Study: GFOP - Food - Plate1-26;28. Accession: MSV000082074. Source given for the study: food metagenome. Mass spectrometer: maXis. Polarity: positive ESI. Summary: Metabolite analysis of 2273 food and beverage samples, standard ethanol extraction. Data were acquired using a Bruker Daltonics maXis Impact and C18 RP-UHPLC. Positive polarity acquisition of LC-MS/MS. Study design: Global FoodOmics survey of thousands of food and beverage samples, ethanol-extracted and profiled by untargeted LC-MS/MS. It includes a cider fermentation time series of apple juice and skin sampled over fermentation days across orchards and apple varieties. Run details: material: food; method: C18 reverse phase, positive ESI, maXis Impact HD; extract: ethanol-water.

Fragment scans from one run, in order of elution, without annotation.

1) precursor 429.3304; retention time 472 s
-----
81.073, 31
85.104, 26
95.088, 79
97.031, 93
97.104, 18
99.047, 56
109.031, 28
109.104, 62
123.119, 29
127.042, 61
137.136, 16
145.052, 21
263.241, 21
267.274, 41
285.284, 21
337.280, 100
338.284, 19
429.329, 44
-----

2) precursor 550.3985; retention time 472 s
-----
86.099, 3
104.110, 26
105.114, 1
125.003, 5
184.077, 100
185.079, 6
258.115, 3
367.329, 3
368.334, 1
532.388, 5
533.390, 1
550.398, 29
-----

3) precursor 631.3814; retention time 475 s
-----
184.077, 3
203.058, 8
216.104, 2
283.272, 2
296.076, 2
324.177, 2
448.307, 2
451.313, 41
452.319, 12
453.322, 2
457.311, 5
457.810, 3
466.316, 4
466.820, 3
469.324, 45
470.328, 12
471.326, 1
631.381, 100
-----

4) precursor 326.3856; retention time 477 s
-----
184.209, 2
186.226, 21
187.229, 2
326.386, 100
-----

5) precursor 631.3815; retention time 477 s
-----
203.056, 6
216.106, 3
261.158, 1
270.323, 4
283.270, 4
296.075, 3
324.173, 2
448.302, 2
451.313, 41
452.317, 11
457.310, 4
457.814, 3
466.313, 2
466.817, 2
469.324, 46
470.327, 13
471.325, 2
631.381, 100
-----

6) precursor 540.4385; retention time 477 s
-----
102.094, 7
104.110, 8
123.120, 16
124.123, 2
184.077, 34
185.080, 2
283.270, 29
284.274, 6
300.297, 3
340.329, 100
341.332, 25
342.333, 3
355.327, 2
366.345, 6
367.350, 2
520.385, 2
538.400, 11
540.437, 28
-----

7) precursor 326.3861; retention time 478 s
-----
85.106, 1
121.104, 1
184.211, 2
186.226, 20
187.228, 2
237.227, 1
326.386, 100
-----

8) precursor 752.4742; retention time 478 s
-----
89.062, 2
133.089, 7
177.116, 2
184.078, 8
283.270, 31
284.271, 5
305.164, 2
331.181, 2
349.192, 2
393.215, 2
437.247, 3
481.276, 4
525.295, 2
749.459, 7
749.963, 7
750.461, 3
750.973, 2
752.471, 100
-----

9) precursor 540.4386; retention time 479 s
-----
102.094, 5
104.110, 20
123.121, 22
124.126, 3
184.032, 3
184.079, 66
185.084, 4
283.270, 35
284.276, 7
340.330, 100
341.332, 24
342.344, 5
355.329, 6
366.339, 6
520.384, 5
538.397, 18
538.655, 4
540.440, 32
-----

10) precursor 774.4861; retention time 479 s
-----
89.062, 3
133.090, 6
177.116, 3
184.078, 2
261.137, 2
283.270, 34
284.275, 7
305.164, 2
349.194, 2
437.246, 3
481.269, 4
525.298, 2
613.496, 2
771.476, 8
771.978, 5
772.475, 6
772.970, 2
774.483, 100
-----

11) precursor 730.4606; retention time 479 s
-----
89.062, 3
133.089, 6
177.118, 3
283.270, 34
284.273, 8
311.196, 6
329.209, 5
349.191, 3
367.226, 5
403.205, 2
403.257, 2
437.248, 3
481.275, 3
525.302, 2
727.448, 8
727.947, 6
728.446, 4
730.458, 100
-----

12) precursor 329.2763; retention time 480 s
-----
67.058, 6
81.072, 11
83.089, 9
93.074, 6
95.088, 15
97.103, 9
121.104, 25
123.119, 5
135.119, 21
137.139, 5
149.136, 10
186.225, 19
187.227, 10
219.215, 12
237.225, 14
311.267, 7
326.386, 35
327.390, 100
-----
